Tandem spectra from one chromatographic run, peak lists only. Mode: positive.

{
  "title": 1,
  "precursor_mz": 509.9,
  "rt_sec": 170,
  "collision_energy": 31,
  "MZ": [177.1, 205.0, 333.1, 449.3, 450.1, 454.5, 458.8, 491.2, 493.2, 501.1],
  "relInt": [30, 25, 12, 6, 4, 100, 87, 4, 6, 7]
}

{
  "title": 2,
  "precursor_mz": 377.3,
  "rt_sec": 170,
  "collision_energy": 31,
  "MZ": [243.1, 244.1, 359.2],
  "relInt": [100, 10, 11]
}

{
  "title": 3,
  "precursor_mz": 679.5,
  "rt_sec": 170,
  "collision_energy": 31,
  "MZ": [333.2, 437.4, 550.2, 568.7, 599.4, 605.3, 606.0, 611.3, 633.6, 667.6],
  "relInt": [12, 9, 14, 38, 24, 100, 87, 25, 10, 28]
}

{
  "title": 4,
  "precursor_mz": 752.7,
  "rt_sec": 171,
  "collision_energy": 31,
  "MZ": [679.2, 683.0, 696.9, 707.0, 730.3, 733.3, 734.3, 735.4, 739.3, 740.3],
  "relInt": [63, 76, 79, 100, 89, 71, 60, 68, 75, 91]
}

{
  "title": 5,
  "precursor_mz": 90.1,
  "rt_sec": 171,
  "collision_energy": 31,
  "MZ": [58.2, 61.4, 62.2, 72.1, 73.2],
  "relInt": [5, 69, 55, 100, 4]
}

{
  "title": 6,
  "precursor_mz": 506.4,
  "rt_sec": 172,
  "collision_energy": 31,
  "MZ": [177.1, 205.0, 333.1, 445.2, 446.1, 450.9, 455.3, 488.5, 495.5, 497.4],
  "relInt": [23, 31, 17, 6, 6, 100, 90, 7, 6, 8]
}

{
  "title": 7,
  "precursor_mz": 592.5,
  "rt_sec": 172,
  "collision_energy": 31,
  "MZ": [245.2, 416.1, 483.8, 526.9, 531.4, 559.1, 559.7, 563.2, 579.2, 583.6],
  "relInt": [26, 14, 20, 16, 43, 100, 79, 18, 46, 78]
}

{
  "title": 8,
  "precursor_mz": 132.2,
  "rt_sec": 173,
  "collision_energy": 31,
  "MZ": [86.1],
  "relInt": [100]
}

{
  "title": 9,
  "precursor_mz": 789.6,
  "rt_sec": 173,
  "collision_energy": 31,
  "MZ": [674.3, 702.1, 707.9, 708.6, 725.3, 743.7, 744.9, 751.1, 777.7, 778.6],
  "relInt": [21, 26, 38, 23, 20, 30, 36, 23, 100, 21]
}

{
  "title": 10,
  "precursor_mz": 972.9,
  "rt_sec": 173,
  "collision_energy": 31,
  "MZ": [923.6, 929.1, 932.4, 940.0, 943.1, 944.1, 946.6, 947.4, 950.2, 960.4],
  "relInt": [28, 50, 70, 37, 82, 31, 100, 33, 33, 31]
}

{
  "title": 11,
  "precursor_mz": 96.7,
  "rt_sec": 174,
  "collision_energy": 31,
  "MZ": [55.2, 56.3, 67.2, 69.0, 79.2, 82.1, 97.1],
  "relInt": [41, 7, 15, 100, 42, 3, 11]
}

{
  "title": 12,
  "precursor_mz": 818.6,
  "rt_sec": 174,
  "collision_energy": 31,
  "MZ": [478.3, 559.1, 577.2, 630.3, 644.7, 755.5, 763.6, 764.4, 768.5, 793.5],
  "relInt": [15, 17, 16, 14, 59, 52, 16, 17, 100, 64]
}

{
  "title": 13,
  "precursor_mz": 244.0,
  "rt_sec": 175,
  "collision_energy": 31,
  "MZ": [198.0, 199.0, 227.0],
  "relInt": [100, 7, 9]
}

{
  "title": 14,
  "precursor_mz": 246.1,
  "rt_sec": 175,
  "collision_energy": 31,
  "MZ": [199.2, 200.0, 201.0, 229.0],
  "relInt": [12, 100, 6, 11]
}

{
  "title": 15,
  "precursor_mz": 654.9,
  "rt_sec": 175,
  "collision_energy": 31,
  "MZ": [478.0, 483.8, 511.4, 515.7, 559.2, 577.3, 595.4, 614.9, 630.3, 644.8],
  "relInt": [6, 16, 6, 4, 8, 7, 8, 7, 6, 100]
}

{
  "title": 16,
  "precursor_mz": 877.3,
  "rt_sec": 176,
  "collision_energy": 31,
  "MZ": [518.1, 665.7, 693.5, 726.5, 791.8, 824.7, 831.0, 833.1, 840.9, 863.2],
  "relInt": [47, 29, 100, 92, 62, 33, 52, 35, 40, 32]
}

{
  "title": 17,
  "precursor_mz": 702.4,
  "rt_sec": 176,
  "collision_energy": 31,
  "MZ": [518.0, 592.6, 664.8, 665.6, 666.6, 682.4, 683.9, 684.8, 687.6, 693.2],
  "relInt": [10, 8, 27, 100, 14, 19, 11, 7, 6, 10]
}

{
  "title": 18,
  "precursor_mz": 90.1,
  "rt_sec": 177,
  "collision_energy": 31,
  "MZ": [59.5, 61.3, 62.0, 72.0, 73.1, 90.1],
  "relInt": [3, 32, 81, 100, 6, 4]
}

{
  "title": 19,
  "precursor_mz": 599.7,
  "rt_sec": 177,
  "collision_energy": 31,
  "MZ": [217.1, 245.0, 416.2, 493.2, 538.4, 563.0, 568.7, 586.0, 586.6, 590.4],
  "relInt": [8, 18, 5, 6, 36, 12, 100, 18, 14, 54]
}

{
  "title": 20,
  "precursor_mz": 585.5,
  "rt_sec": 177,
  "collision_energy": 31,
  "MZ": [345.8, 433.4, 444.1, 466.6, 518.1, 519.1, 520.2, 538.1, 543.1, 545.1],
  "relInt": [22, 16, 30, 36, 100, 18, 20, 39, 12, 34]
}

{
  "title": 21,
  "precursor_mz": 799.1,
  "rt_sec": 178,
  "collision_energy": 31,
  "MZ": [550.0, 606.5, 691.2, 711.6, 717.5, 752.8, 753.9, 760.6, 786.8, 787.4],
  "relInt": [28, 27, 26, 31, 100, 38, 22, 39, 52, 77]
}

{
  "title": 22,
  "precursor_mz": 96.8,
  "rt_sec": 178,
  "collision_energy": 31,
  "MZ": [54.6, 55.3, 67.0, 68.2, 69.2, 79.1],
  "relInt": [16, 24, 13, 8, 99, 100]
}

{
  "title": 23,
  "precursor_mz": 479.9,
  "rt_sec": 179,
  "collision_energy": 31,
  "MZ": [245.2, 268.2, 337.5, 346.3, 347.3, 416.3, 426.9, 454.5, 458.8, 469.1],
  "relInt": [8, 9, 25, 85, 8, 10, 100, 13, 16, 13]
}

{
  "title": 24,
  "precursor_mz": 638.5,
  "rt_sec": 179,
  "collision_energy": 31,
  "MZ": [558.0, 563.9, 564.8, 569.2, 591.5, 596.2, 600.8, 606.7, 613.6, 629.4],
  "relInt": [26, 100, 25, 17, 26, 21, 54, 32, 16, 27]
}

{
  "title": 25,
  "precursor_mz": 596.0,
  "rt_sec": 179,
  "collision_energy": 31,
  "MZ": [217.1, 245.1, 416.2, 534.9, 558.2, 562.5, 563.9, 582.4, 583.0, 587.0],
  "relInt": [9, 14, 6, 26, 10, 7, 100, 13, 13, 34]
}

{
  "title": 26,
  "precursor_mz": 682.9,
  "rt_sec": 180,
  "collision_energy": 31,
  "MZ": [235.2, 263.1, 449.1, 562.6, 568.7, 605.5, 606.5, 612.5, 617.1, 660.6],
  "relInt": [50, 36, 18, 21, 100, 42, 22, 20, 42, 21]
}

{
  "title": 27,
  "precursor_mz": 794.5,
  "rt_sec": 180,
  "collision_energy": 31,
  "MZ": [674.4, 691.3, 712.9, 748.3, 749.5, 750.4, 755.6, 776.5, 782.2, 783.0],
  "relInt": [33, 34, 100, 55, 48, 30, 36, 37, 77, 67]
}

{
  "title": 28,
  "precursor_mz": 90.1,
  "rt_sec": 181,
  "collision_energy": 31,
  "MZ": [57.3, 60.4, 61.4, 62.0, 72.1, 73.1],
  "relInt": [2, 12, 42, 47, 100, 4]
}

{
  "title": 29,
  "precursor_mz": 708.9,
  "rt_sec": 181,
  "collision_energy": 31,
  "MZ": [237.2, 336.3, 495.3, 496.4, 578.5, 659.0, 665.1, 670.9, 675.7, 697.0],
  "relInt": [61, 47, 80, 27, 23, 22, 100, 19, 65, 44]
}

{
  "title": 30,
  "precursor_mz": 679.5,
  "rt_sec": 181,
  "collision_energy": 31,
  "MZ": [235.2, 263.1, 564.0, 600.5, 601.2, 606.5, 609.3, 613.6, 655.7, 669.1],
  "relInt": [46, 35, 100, 16, 17, 20, 28, 35, 19, 19]
}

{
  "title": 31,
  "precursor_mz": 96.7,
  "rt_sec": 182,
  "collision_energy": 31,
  "MZ": [55.0, 67.1, 68.0, 69.1, 79.2],
  "relInt": [18, 5, 6, 100, 40]
}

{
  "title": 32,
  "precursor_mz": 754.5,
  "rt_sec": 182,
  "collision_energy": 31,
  "MZ": [478.2, 559.3, 560.3, 577.2, 596.3, 670.0, 699.7, 704.4, 708.1, 739.5],
  "relInt": [12, 76, 12, 19, 25, 26, 15, 100, 44, 17]
}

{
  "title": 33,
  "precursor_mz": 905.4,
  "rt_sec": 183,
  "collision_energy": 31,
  "MZ": [811.8, 812.5, 817.6, 818.2, 836.2, 845.0, 845.8, 859.5, 893.3, 894.0],
  "relInt": [34, 21, 48, 31, 25, 63, 100, 31, 52, 27]
}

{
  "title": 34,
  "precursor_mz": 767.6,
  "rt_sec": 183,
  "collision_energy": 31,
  "MZ": [521.1, 570.6, 644.8, 663.6, 674.5, 681.6, 728.1, 736.5, 755.4, 756.2],
  "relInt": [39, 35, 84, 44, 39, 50, 37, 62, 100, 81]
}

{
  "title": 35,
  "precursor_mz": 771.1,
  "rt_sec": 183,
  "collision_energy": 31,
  "MZ": [608.4, 693.2, 693.8, 699.1, 717.3, 720.5, 723.9, 724.6, 726.0, 726.7],
  "relInt": [19, 43, 29, 11, 48, 23, 11, 23, 60, 100]
}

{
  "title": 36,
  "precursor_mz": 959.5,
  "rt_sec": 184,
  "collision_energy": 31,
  "MZ": [644.8, 663.7, 793.6, 887.2, 888.7, 898.5, 915.8, 920.0, 920.8, 942.7],
  "relInt": [40, 36, 32, 31, 52, 51, 34, 100, 63, 55]
}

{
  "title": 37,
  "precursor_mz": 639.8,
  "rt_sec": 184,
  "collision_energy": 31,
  "MZ": [483.8, 520.8, 539.5, 561.6, 570.5, 592.1, 595.4, 606.1, 614.6, 627.6],
  "relInt": [38, 53, 36, 47, 100, 34, 69, 47, 41, 37]
}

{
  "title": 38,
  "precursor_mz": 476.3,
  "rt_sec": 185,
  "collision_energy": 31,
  "MZ": [459.2],
  "relInt": [100]
}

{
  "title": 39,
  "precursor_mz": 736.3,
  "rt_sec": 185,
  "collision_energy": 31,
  "MZ": [377.2, 431.2, 476.1, 568.6, 605.5, 679.2, 680.2, 682.7, 717.4, 718.1],
  "relInt": [39, 19, 27, 100, 26, 65, 24, 63, 72, 19]
}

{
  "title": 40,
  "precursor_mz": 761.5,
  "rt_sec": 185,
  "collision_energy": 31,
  "MZ": [478.2, 559.2, 568.6, 577.3, 605.4, 679.2, 706.9, 711.3, 717.7, 748.3],
  "relInt": [14, 24, 42, 18, 17, 25, 16, 100, 30, 21]
}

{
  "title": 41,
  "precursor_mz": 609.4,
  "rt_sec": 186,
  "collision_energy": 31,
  "MZ": [495.8, 538.5, 559.1, 565.8, 568.8, 570.8, 577.2, 595.2, 599.3, 599.9],
  "relInt": [11, 16, 11, 17, 100, 10, 26, 31, 30, 23]
}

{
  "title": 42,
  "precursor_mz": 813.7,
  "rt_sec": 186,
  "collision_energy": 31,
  "MZ": [693.2, 693.9, 699.1, 717.3, 726.5, 766.4, 778.4, 779.5, 791.0, 791.8],
  "relInt": [32, 24, 9, 34, 100, 15, 17, 9, 30, 22]
}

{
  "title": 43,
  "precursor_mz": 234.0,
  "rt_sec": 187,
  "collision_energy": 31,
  "MZ": [217.1],
  "relInt": [100]
}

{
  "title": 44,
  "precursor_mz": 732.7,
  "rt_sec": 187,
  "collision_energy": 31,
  "MZ": [377.2, 431.3, 448.2, 476.1, 564.2, 600.9, 675.0, 679.3, 712.8, 719.3],
  "relInt": [58, 24, 20, 40, 100, 33, 63, 88, 84, 37]
}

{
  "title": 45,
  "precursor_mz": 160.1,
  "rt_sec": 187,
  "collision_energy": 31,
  "MZ": [114.1],
  "relInt": [100]
}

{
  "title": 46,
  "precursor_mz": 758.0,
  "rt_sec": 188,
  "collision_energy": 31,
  "MZ": [478.2, 559.1, 560.2, 563.9, 577.2, 600.9, 674.9, 707.7, 712.8, 744.9],
  "relInt": [19, 31, 18, 54, 27, 22, 25, 100, 51, 16]
}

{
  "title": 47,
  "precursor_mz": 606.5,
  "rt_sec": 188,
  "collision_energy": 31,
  "MZ": [534.9, 559.2, 562.7, 563.7, 564.3, 567.1, 577.2, 591.7, 594.9, 595.9],
  "relInt": [37, 32, 31, 83, 100, 23, 48, 52, 60, 39]
}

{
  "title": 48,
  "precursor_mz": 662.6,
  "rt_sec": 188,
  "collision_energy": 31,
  "MZ": [217.3, 590.4, 599.4, 623.4, 650.5],
  "relInt": [2, 13, 2, 100, 24]
}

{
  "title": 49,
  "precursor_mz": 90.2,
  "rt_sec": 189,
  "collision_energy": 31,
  "MZ": [60.4, 61.3, 61.9, 72.1, 73.1, 90.2],
  "relInt": [9, 41, 100, 94, 12, 4]
}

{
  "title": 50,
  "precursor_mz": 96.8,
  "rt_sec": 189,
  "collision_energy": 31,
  "MZ": [55.2, 69.1, 79.1],
  "relInt": [48, 100, 66]
}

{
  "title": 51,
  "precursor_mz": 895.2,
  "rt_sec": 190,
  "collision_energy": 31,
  "MZ": [745.1, 789.4, 807.2, 813.2, 829.3, 838.3, 839.3, 846.3, 878.4, 881.8],
  "relInt": [11, 8, 11, 17, 15, 100, 24, 10, 12, 12]
}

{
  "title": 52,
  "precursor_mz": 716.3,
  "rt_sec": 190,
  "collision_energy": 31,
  "MZ": [521.0, 570.5, 602.1, 605.8, 610.1, 635.1, 651.0, 663.5, 670.1, 702.1],
  "relInt": [59, 100, 34, 50, 34, 42, 44, 33, 96, 43]
}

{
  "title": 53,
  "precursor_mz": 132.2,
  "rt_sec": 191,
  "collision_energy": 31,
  "MZ": [86.1],
  "relInt": [100]
}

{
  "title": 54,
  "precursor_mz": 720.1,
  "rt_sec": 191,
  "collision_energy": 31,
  "MZ": [478.2, 513.6, 559.2, 560.2, 577.1, 624.1, 662.3, 670.1, 705.5, 706.5],
  "relInt": [29, 65, 55, 31, 49, 23, 46, 100, 48, 23]
}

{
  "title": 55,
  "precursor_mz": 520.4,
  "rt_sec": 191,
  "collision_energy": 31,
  "MZ": [503.2],
  "relInt": [100]
}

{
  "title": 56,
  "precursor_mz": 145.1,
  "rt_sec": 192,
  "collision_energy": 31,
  "MZ": [85.1, 86.1, 89.1, 99.2, 103.1, 127.0],
  "relInt": [100, 6, 2, 3, 5, 46]
}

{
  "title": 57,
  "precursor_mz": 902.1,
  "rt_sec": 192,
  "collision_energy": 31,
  "MZ": [520.9, 605.5, 754.7, 822.3, 843.4, 852.0, 852.7, 853.7, 877.5, 878.6],
  "relInt": [12, 13, 12, 15, 21, 62, 100, 16, 16, 18]
}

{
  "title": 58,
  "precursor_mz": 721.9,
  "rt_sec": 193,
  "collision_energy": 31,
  "MZ": [521.1, 556.6, 568.6, 570.4, 606.0, 617.3, 660.8, 663.3, 679.7, 711.5],
  "relInt": [65, 30, 38, 100, 78, 56, 30, 37, 77, 52]
}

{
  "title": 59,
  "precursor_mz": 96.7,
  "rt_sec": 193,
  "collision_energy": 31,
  "MZ": [55.1, 67.3, 69.1, 79.1, 82.2],
  "relInt": [17, 3, 100, 53, 5]
}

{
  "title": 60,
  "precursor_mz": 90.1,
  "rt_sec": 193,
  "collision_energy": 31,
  "MZ": [60.6, 61.4, 62.1, 72.1, 73.0],
  "relInt": [5, 54, 69, 100, 5]
}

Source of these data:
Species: Rattus norvegicus
Mass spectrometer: Thermo Q Exactive Orbitrap
Material: brain tissue
Method: positive mode, reversed phase C18-PFP
Sample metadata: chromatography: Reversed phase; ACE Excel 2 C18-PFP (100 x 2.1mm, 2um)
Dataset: Cocaine administration and withdrawal
Accession: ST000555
